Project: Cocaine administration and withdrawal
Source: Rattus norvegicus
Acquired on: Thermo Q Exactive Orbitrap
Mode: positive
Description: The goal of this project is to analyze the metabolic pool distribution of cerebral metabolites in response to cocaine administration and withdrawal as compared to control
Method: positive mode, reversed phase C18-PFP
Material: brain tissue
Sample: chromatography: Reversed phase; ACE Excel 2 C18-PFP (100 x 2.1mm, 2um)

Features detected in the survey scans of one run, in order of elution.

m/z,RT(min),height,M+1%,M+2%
290.2,4.45,5.0e4,-,-
498.4,4.45,4.1e4,-,-
643.8,4.45,3.0e4,-,-
478.7,4.45,3.0e4,-,-
669.9,4.46,1.2e5,-,-
508.4,4.46,5.7e4,-,-
670.6,4.46,4.4e4,-,-
494.0,4.46,3.9e4,-,-
958.5,4.46,3.8e4,-,-
966.8,4.46,3.6e4,-,-
507.7,4.46,3.3e4,-,-
236.0,4.46,3.3e4,-,-
963.9,4.46,3.1e4,84,-
489.5,4.46,2.9e4,-,-
946.4,4.47,1.0e5,44,23
186.9,4.47,9.7e4,-,-
204.2,4.47,9.4e4,-,-
840.0,4.47,6.6e4,28,-
954.4,4.47,5.6e4,-,-
973.9,4.47,4.6e4,-,-
972.3,4.47,3.4e4,58,-
514.6,4.47,3.3e4,-,-
968.5,4.47,3.3e4,-,-
684.6,4.47,1.0e5,-,-
878.4,4.47,9.1e4,-,-
876.5,4.47,8.2e4,-,-
851.2,4.47,6.8e4,37,-
944.1,4.47,6.6e4,73,-
886.0,4.47,4.9e4,-,-
509.3,4.47,4.8e4,-,-
889.0,4.47,4.5e4,-,-
857.1,4.47,4.4e4,-,-
513.6,4.47,4.3e4,-,-
889.9,4.47,4.3e4,-,-
893.5,4.47,3.9e4,-,-
775.9,4.47,3.9e4,-,-
505.2,4.47,3.9e4,-,-
959.8,4.47,3.1e4,83,-
891.7,4.47,3.0e4,-,-
782.9,4.47,2.9e4,-,-
